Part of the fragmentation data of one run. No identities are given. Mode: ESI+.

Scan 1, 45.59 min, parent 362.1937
m/z	59.900	69.066	73.996	88.057	99.042	113.033	128.943	134.949	163.049	165.000	186.953	195.185	214.968	218.241	220.008	220.874	230.129	232.115	236.031	239.129	250.043	262.850	274.111	278.268	302.038	304.952	305.274	306.189	316.262	319.905	327.795	334.292	334.773	344.015	344.358	345.192
Relative	16	24	15	89	31	12	12	17	22	26	17	25	13	16	14	11	11	35	18	14	11	13	23	13	13	11	19	35	58	22	13	100	22	14	12	39

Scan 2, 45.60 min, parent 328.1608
m/z	56.933	69.062	70.979	72.961	83.000	88.119	89.983	91.050	95.959	98.999	152.808	154.037	167.216	171.061	174.903	181.140	198.129	216.206	221.040	225.058	226.017	226.736	227.070	230.005	233.893	234.222	237.105	238.039	239.033	239.850	243.958	250.999	251.727	252.159	267.887	309.193
Relative	12	3	2	8	4	3	3	8	3	17	2	3	3	2	3	2	2	2	83	43	2	2	5	2	2	2	2	5	100	2	3	4	3	2	2	2

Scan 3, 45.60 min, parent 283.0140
m/z	55.022	56.987	68.973	71.049	83.067	97.108	142.037	211.007
Relative	10	2	1	1	1	2	100	2

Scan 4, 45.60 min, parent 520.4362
m/z	57.031	60.023	68.986	74.105	80.912	82.995	88.073	102.120	104.097	111.069	130.065	148.945	150.015	158.804	159.976	161.152	180.948	184.080	223.040	239.980	264.127	280.026	282.152	283.075	283.916	298.727	299.176	299.966	359.924	371.257	383.280	429.372	483.744	484.380	502.234	510.388
Relative	2	3	3	5	5	2	14	100	50	2	2	2	2	6	3	7	2	91	2	4	11	2	4	3	4	4	5	2	2	2	9	4	2	4	7	2

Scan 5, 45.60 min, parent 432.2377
m/z	68.933	72.965	73.943	82.992	84.939	91.063	99.120	100.072	102.111	107.136	119.010	120.966	129.173	135.045	147.057	149.032	159.196	167.925	172.857	175.106	203.144	243.079	267.149	281.032	282.002	284.705	287.757	328.797	355.229	360.959	361.783	362.083	372.288	374.961	397.239	400.915
Relative	4	4	5	3	2	3	4	2	10	3	100	2	3	36	5	3	2	3	2	2	2	2	4	5	2	2	2	2	7	5	4	3	2	2	4	2

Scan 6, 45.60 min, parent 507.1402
m/z	74.004	87.919	101.059	103.973	121.067	123.042	124.083	134.976	179.011	204.972	219.051	253.226	259.873	285.275	298.206	352.804	353.918	357.284	367.221	380.233	380.783	381.651	382.127	395.976	399.760	412.015	418.944	420.946	421.998	423.829	448.435	465.990	466.742	479.782	480.174	490.349
Relative	5	7	7	9	6	85	21	6	6	6	9	6	6	6	7	8	22	6	12	8	13	100	12	12	5	10	6	9	8	38	11	13	6	8	7	18

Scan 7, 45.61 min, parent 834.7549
m/z	71.044	86.013	124.917	146.870	184.063	356.959	441.765	469.073	535.592	537.388	549.627	553.015	561.578	563.437	563.820	592.421	629.667	651.179	651.604	652.232	775.634	816.677
Relative	1	9	2	2	100	1	1	1	1	1	1	3	1	2	2	1	1	2	13	2	5	1

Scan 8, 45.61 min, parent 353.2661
m/z	56.929	59.049	68.977	71.067	80.940	83.091	93.023	98.955	99.965	106.963	109.099	111.110	113.046	115.126	121.054	123.097	125.105	133.110	145.026	147.109	185.160	187.090	199.195	212.899	215.241	229.937	233.105	239.173	241.026	243.148	265.112	275.239	279.138	283.335	289.216	335.267
Relative	47	10	34	16	15	22	9	100	34	17	11	20	9	11	18	25	9	9	23	9	11	11	10	12	10	9	44	8	11	10	22	13	31	9	10	21

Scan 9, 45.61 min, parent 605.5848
m/z	67.034	69.050	81.038	82.023	85.080	85.927	95.054	96.108	97.082	98.104	101.985	109.107	111.106	121.143	121.975	123.057	127.064	135.096	136.973	149.053	151.025	177.199	223.893	255.117	265.223	266.239	267.259	299.371	300.349	300.729	311.248	346.205	347.158	409.350	416.662	571.578
Relative	25	28	64	16	35	12	65	38	46	12	13	50	60	16	10	16	11	40	18	20	11	13	13	11	30	20	36	47	54	10	10	26	50	12	12	100

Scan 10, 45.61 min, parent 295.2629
m/z	56.975	58.946	72.963	74.972	85.005	91.024	95.051	107.040	109.125	121.102	123.052	133.093	137.081	147.033	148.971	161.181	163.044	165.027	175.121	179.092	189.125	193.060	203.174	208.904	221.160	225.022	225.760	226.972	229.065	231.126	249.166	277.052
Relative	12	2	24	1	1	20	2	1	1	1	2	1	2	2	2	1	1	1	2	1	1	2	1	2	6	100	1	18	2	2	3	3

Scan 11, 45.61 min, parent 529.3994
m/z	56.975	59.029	59.969	74.074	84.920	86.033	88.964	102.113	103.101	104.130	123.128	155.985	184.018	194.193	202.206	211.910	277.241	284.066	284.684	305.846	339.982	346.384	387.289	388.689	398.213	404.222	425.725	434.198	452.511	487.163	492.539	501.511	504.070	511.397	526.378
Relative	1	2	3	1	3	6	2	100	26	67	1	1	90	1	1	2	2	1	2	3	1	2	1	1	1	1	2	1	1	1	2	1	1	22	3

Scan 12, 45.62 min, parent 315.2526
m/z	54.959	56.943	69.026	71.012	81.061	91.083	92.045	96.924	98.077	102.108	111.043	121.157	122.098	123.103	139.134	140.086	149.109	150.008	151.167	158.961	172.997	176.184	185.003	188.182	203.003	204.042	216.226	225.235	226.130	227.072	256.092	257.250	260.206	263.212	298.040	299.216
Relative	59	97	55	57	77	32	30	27	27	88	21	30	55	55	93	66	57	27	25	38	20	41	32	22	100	88	82	23	37	50	35	24	31	33	21	24

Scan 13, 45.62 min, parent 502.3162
m/z	60.046	71.041	74.059	75.042	81.106	88.054	102.120	119.130	125.060	135.147	164.978	177.034	182.920	184.098	211.236	218.814	226.173	235.024	265.068	285.009	299.011	308.219	359.137	361.402	388.290	394.404	409.085	412.406	431.171	440.533	442.053	443.170	443.520	444.188	449.490	467.262
Relative	2	2	17	1	1	100	5	7	2	2	2	1	2	1	2	1	1	2	2	1	1	7	1	3	1	2	1	2	3	4	2	1	3	1	1	2

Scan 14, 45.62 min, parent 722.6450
m/z	73.951	88.063	89.002	137.116	146.974	163.127	183.994	185.038	236.064	369.375	369.710	376.099	388.803	393.159	401.195	490.488	502.163	511.895	515.858	521.015	551.201	551.508	553.883	571.395	571.733	576.627	598.506	607.213	607.533	620.737	630.976	640.529	661.865	662.603	664.452	686.724
Relative	100	8	4	4	5	3	11	2	4	6	5	3	3	3	3	3	3	3	3	3	4	9	5	4	3	6	29	3	11	5	3	3	4	4	5	2

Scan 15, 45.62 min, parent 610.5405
m/z	71.083	72.954	74.023	80.952	82.994	88.076	90.961	95.080	97.099	143.043	167.116	221.110	239.018	257.206	280.956	285.090	299.108	311.243	337.282	339.047	339.402	344.900	354.348	355.091	356.783	368.262	415.214	469.064	473.878	483.330	489.080	509.422	510.767	511.289	514.815	575.546
Relative	16	5	6	7	5	5	14	5	6	7	6	18	8	8	6	15	22	20	7	14	15	5	6	100	5	5	8	7	5	7	5	6	5	5	6	26

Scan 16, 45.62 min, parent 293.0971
m/z	54.990	56.926	58.961	67.078	69.046	71.053	81.017	83.027	87.002	95.079	101.092	106.994	112.984	121.149	123.035	133.144	135.015	139.095	149.033	162.993	166.994	177.118	181.078	191.129	197.055	201.017	203.027	209.007	223.119	233.095	237.027	237.861	247.101	257.223	265.211	275.027
Relative	3	6	10	4	4	6	7	4	3	5	100	4	3	3	87	2	3	3	23	4	2	3	4	4	13	2	3	3	5	4	5	3	2	3	5	4

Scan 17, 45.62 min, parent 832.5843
m/z	81.018	86.050	101.999	137.040	147.020	147.932	151.082	176.840	182.080	184.012	221.098	238.964	285.055	299.053	313.152	341.062	343.776	346.024	355.017	358.932	414.973	448.309	461.268	526.611	550.444	572.446	573.553	589.546	595.214	596.380	627.587	649.549	650.105	652.745	773.597	814.577
Relative	7	27	2	2	24	3	3	2	4	100	2	6	3	5	2	4	3	3	12	3	5	4	3	3	2	6	4	2	2	2	9	92	5	5	32	3

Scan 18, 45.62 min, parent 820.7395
m/z	81.077	85.050	86.010	95.076	109.074	125.159	167.197	184.074	193.111	237.220	285.185	306.354	424.427	430.845	454.380	496.684	521.464	523.460	523.822	538.803	547.113	547.586	549.260	549.623	550.147	563.626	575.437	575.969	577.181	617.770	620.704	623.688	637.547	675.467	682.548	729.503
Relative	8	5	9	5	4	4	5	100	5	3	6	4	4	4	4	4	34	15	4	4	4	44	15	23	7	5	30	4	4	3	5	4	3	4	5	5

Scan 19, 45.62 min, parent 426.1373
m/z	56.925	80.952	83.024	87.089	88.038	88.960	95.064	99.003	101.035	111.143	114.102	121.014	176.942	190.205	202.028	203.018	209.114	229.036	271.031	284.778	298.079	337.236	338.930	343.182	349.024	355.032	355.761	356.765	358.115	368.823	369.726	374.010	383.755	384.244	401.710	409.348
Relative	2	2	2	3	4	2	2	2	14	2	2	2	2	2	2	2	2	33	12	3	2	2	2	3	11	2	100	4	4	1	5	3	24	3	2	2

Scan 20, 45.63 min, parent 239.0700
m/z	54.922	56.965	67.010	68.975	71.040	72.986	81.010	83.082	84.971	89.084	91.085	93.065	95.096	97.087	99.137	105.068	107.095	110.980	119.126	123.083	133.024	136.995	149.027	150.942	156.995	162.881	165.028	169.030	175.101	179.095	183.055	193.165	197.020	203.064	210.920	221.123
Relative	7	44	10	15	11	31	17	13	5	37	67	9	16	13	7	41	5	7	15	21	16	8	12	10	5	11	10	11	7	8	11	13	21	6	8	100

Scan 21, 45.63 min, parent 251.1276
m/z	56.975	58.983	68.979	77.011	80.985	82.959	95.053	97.116	99.011	105.038	107.094	109.147	111.069	117.099	119.076	120.107	121.083	123.064	133.037	137.081	148.934	153.009	163.091	173.071	174.923	177.025	191.120	192.946	194.996	204.944	209.099	215.072	223.058	232.860	233.290	240.978
Relative	12	100	3	2	3	2	8	2	15	4	2	3	1	2	1	7	3	2	2	1	25	6	2	1	2	3	2	1	3	3	1	2	2	4	8	2

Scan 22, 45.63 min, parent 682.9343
m/z	72.955	91.096	102.013	149.001	149.873	167.115	221.065	224.936	239.168	285.089	286.297	298.895	340.076	341.846	342.168	345.719	353.899	355.021	355.414	355.973	358.887	360.019	384.773	401.984	420.107	429.055	429.491	430.121	475.247	476.780	511.178	518.980	533.120	621.013	642.238	643.391
Relative	16	12	6	13	11	14	13	10	27	8	6	6	9	8	6	6	5	32	12	57	63	76	7	5	10	27	11	100	8	12	5	5	6	10	8	5

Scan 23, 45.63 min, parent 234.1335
m/z	54.961	56.980	59.954	68.990	70.946	83.094	84.079	84.961	88.936	93.049	97.055	98.983	99.917	100.999	109.093	111.060	115.032	120.928	129.016	132.007	136.919	147.155	155.065	160.961	162.121	172.997	173.903	176.072	178.064	179.165	187.975	192.059	199.006	206.105	216.116	217.141
Relative	10	11	1	4	7	15	2	3	10	4	4	2	2	9	2	56	2	2	12	4	2	4	61	2	2	93	3	5	4	1	5	3	7	2	3	100

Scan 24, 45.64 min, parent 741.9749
m/z	184.060	368.699	382.721	398.733	399.229	410.765	424.960	425.513	426.036	466.994	468.407	481.935	482.710	494.721	495.169	508.949	509.910	517.991	523.906	524.342	536.948	537.416	538.953	539.360	553.063	573.880	576.632	576.988	577.317	617.702	618.879	619.339	619.925	654.085	699.716	724.204
Relative	16	10	11	13	9	48	7	12	9	8	14	14	18	60	32	8	62	12	20	10	100	10	8	7	9	8	7	16	8	8	51	9	11	9	8	7

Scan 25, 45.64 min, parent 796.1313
m/z	102.117	124.953	149.937	184.012	186.107	196.911	202.003	324.320	356.146	368.124	384.970	385.839	396.853	426.753	427.732	440.744	468.836	469.260	483.529	498.857	510.833	525.863	529.802	552.576	553.013	553.401	553.707	583.859	584.942	585.317	586.836	592.491	611.781	653.121	724.703	736.267
Relative	100	2	2	58	2	2	3	2	2	2	4	2	2	6	3	3	4	4	3	2	5	3	3	2	16	2	2	2	11	4	3	3	2	2	2	2

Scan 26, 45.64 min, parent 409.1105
m/z	56.896	68.986	70.995	82.909	90.902	94.955	97.000	101.135	107.036	109.079	111.077	121.075	137.001	149.112	177.082	182.995	203.130	222.767	228.845	229.173	231.113	258.947	270.976	282.103	297.976	298.898	349.060	352.765	353.109	354.821	366.754	380.757	381.332	382.870	391.366	392.100
Relative	28	22	10	10	10	14	23	45	20	33	10	26	19	12	10	14	14	10	74	12	12	21	100	10	11	15	37	61	10	21	24	16	20	11	17	11

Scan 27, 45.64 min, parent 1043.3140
m/z	355.836	356.692	357.830	383.799	384.421	384.754	399.898	400.655	401.016	424.407	425.940	426.696	427.129	441.684	442.801	466.852	467.968	468.806	472.879	474.810	483.534	483.958	510.054	510.871	520.533	525.886	528.710	552.083	553.000	564.940	584.906	606.039	698.997	759.072	882.066	983.404
Relative	7	21	5	11	12	19	4	12	5	4	6	27	13	13	3	5	4	41	4	4	3	22	7	50	6	34	6	8	100	5	25	3	16	5	4	4

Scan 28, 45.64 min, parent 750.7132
m/z	85.085	86.021	88.053	89.008	91.013	102.088	107.126	133.042	146.885	184.059	202.246	292.261	357.746	361.306	364.180	367.333	381.253	384.843	387.133	426.271	429.238	451.816	481.960	495.161	511.953	529.035	551.418	553.005	555.838	607.401	625.013	626.639	627.155	630.980	663.446	672.807
Relative	4	2	100	2	2	39	1	2	2	8	2	1	2	9	2	1	3	2	3	1	1	2	3	3	3	2	2	2	2	5	1	8	2	2	5	2

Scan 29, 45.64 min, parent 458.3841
m/z	71.076	73.952	85.031	88.098	93.118	109.141	127.151	128.154	139.003	143.013	147.032	151.023	153.095	153.816	177.218	181.014	185.117	194.065	199.025	203.138	227.103	231.921	259.001	268.249	291.362	308.266	311.329	315.178	329.140	350.257	356.913	384.187	398.175	401.197	402.153	440.177
Relative	6	12	9	60	5	23	100	3	3	5	4	3	7	3	4	30	17	5	22	41	7	4	4	3	5	48	3	11	3	4	4	6	5	8	4	6

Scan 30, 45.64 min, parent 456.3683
m/z	56.908	58.949	71.005	72.099	74.049	85.014	88.048	123.127	127.096	135.023	160.081	161.143	165.028	213.947	230.845	231.259	232.114	267.215	270.102	271.094	276.756	279.311	302.238	306.349	321.148	335.028	356.972	358.907	371.186	372.958	386.954	394.840	400.494	400.964	415.157	428.263
Relative	12	6	14	7	100	23	39	15	9	9	7	6	9	8	17	17	8	15	9	10	7	6	8	13	10	9	24	12	11	11	21	9	10	15	7	10

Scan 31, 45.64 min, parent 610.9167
m/z	90.924	166.897	221.113	222.028	239.001	240.124	257.147	282.011	284.914	286.086	298.788	300.080	355.055	355.696	356.106	356.796	378.862	384.966	393.874	400.885	402.029	415.127	420.263	426.650	427.061	441.441	463.015	468.945	476.403	479.276	483.776	489.977	511.066	514.721	515.082	542.782
Relative	7	7	5	9	6	8	10	6	13	8	6	21	53	5	100	6	4	7	9	4	6	5	4	8	17	5	7	18	6	5	9	6	11	8	10	15

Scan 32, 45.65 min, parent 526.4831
m/z	69.045	73.940	81.088	85.924	88.958	100.081	102.127	104.045	123.062	127.925	133.040	184.093	201.953	203.152	272.162	302.150	325.728	327.168	334.712	356.797	372.679	375.834	384.730	385.048	400.105	400.929	406.360	426.148	442.507	449.478	467.410	473.580	476.145	476.563	485.211	491.546
Relative	3	6	5	4	10	100	36	5	15	5	14	14	6	4	3	4	8	13	13	5	4	18	5	6	5	19	4	4	5	3	3	4	10	9	6	4

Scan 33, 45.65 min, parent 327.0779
m/z	57.011	69.010	71.010	73.100	80.999	88.081	90.987	95.050	97.080	98.955	102.030	112.088	115.084	139.079	152.959	153.908	174.878	175.918	194.053	202.249	221.037	223.127	225.103	227.128	233.128	233.869	238.220	239.033	242.181	251.067	251.836	252.239	268.181	285.815	293.097	310.284
Relative	7	2	3	8	2	3	5	3	3	24	3	2	2	2	2	3	4	2	2	3	84	2	36	8	3	4	4	100	3	3	2	2	3	2	3	4

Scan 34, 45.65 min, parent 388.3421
m/z	56.999	71.105	73.087	74.029	90.955	96.854	101.128	111.027	123.070	129.049	136.969	147.014	149.064	149.928	165.987	168.991	221.121	221.780	222.139	226.068	226.927	228.014	240.201	241.998	259.169	269.132	284.006	285.074	298.240	299.262	300.009	300.813	302.115	353.164	355.187	360.900
Relative	12	19	4	3	6	3	24	54	2	100	2	48	5	3	2	2	3	2	4	4	7	6	2	4	4	3	2	11	3	2	3	3	6	3	13	4

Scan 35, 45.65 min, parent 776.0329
m/z	314.160	315.312	356.669	356.996	384.912	400.920	425.797	426.752	440.829	441.735	442.873	468.866	472.498	472.861	483.782	484.758	495.806	509.850	510.884	511.913	514.925	515.766	525.737	526.749	527.108	537.997	541.992	542.943	552.883	563.967	564.855	578.970	591.960	592.962	605.953	715.976
Relative	7	11	14	6	43	10	7	69	9	18	8	58	7	9	34	10	8	8	100	7	55	11	14	9	12	10	6	65	22	8	15	53	26	7	45	75

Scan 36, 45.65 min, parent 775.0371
m/z	184.184	220.978	314.315	314.708	315.287	355.924	382.871	383.679	398.719	399.806	425.034	425.975	440.710	466.900	467.908	471.789	482.915	483.943	494.928	508.814	509.946	513.692	514.063	514.952	525.694	526.108	536.900	541.906	542.322	551.965	563.855	577.915	591.194	591.977	605.047	715.080
Relative	8	4	54	4	100	9	5	18	5	9	4	18	11	7	41	7	16	4	5	10	46	17	11	5	7	5	4	22	4	7	8	18	4	4	20	37

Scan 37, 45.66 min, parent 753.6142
m/z	86.121	87.067	103.073	125.130	184.111	185.078	186.037	466.890	481.908	524.128	570.581	572.465	659.065
Relative	5	1	1	1	100	29	9	1	2	1	6	3	1

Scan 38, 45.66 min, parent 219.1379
m/z	54.978	55.950	72.967	83.070	84.022	85.984	87.099	88.992	90.115	99.120	100.068	101.081	102.067	111.027	111.948	123.066	127.156	127.945	129.066	130.093	134.122	144.951	146.011	147.100	155.043	155.971	159.041	162.034	173.141	174.068	176.052	177.142	189.944	200.079	201.161	203.116
Relative	10	3	2	9	7	2	2	3	3	3	100	12	2	21	21	2	2	4	7	2	4	2	2	3	8	27	3	4	3	16	2	2	2	2	2	5

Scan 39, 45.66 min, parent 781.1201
m/z	88.093	102.010	146.811	147.124	183.996	398.714	403.045	429.043	430.775	440.781	467.841	482.780	484.031	488.755	500.057	508.671	509.941	524.025	524.746	525.140	527.163	541.743	551.056	551.586	551.968	556.102	569.091	576.696	583.907	598.597	599.100	643.980	721.345	722.383	722.724	763.184
Relative	100	10	11	15	98	19	7	9	10	13	12	8	9	8	11	17	20	8	11	19	9	7	9	14	91	14	13	9	51	32	10	7	19	10	14	27

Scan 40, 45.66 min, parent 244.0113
m/z	54.982	56.901	57.999	69.062	73.069	81.095	83.093	84.907	88.017	97.017	98.988	100.076	107.039	111.956	113.998	116.096	121.128	129.830	141.079	142.039	142.945	144.048	155.187	157.861	159.835	161.986	162.957	169.987	180.131	184.068	185.834	191.218	198.046	202.110	215.952	226.279
Relative	87	2	2	1	28	3	100	1	2	2	1	2	2	4	4	2	3	2	4	2	2	1	2	2	19	3	2	3	2	2	2	2	2	1	5	3

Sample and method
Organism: Homo sapiens
Mass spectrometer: Orbitrap Eclipse
Run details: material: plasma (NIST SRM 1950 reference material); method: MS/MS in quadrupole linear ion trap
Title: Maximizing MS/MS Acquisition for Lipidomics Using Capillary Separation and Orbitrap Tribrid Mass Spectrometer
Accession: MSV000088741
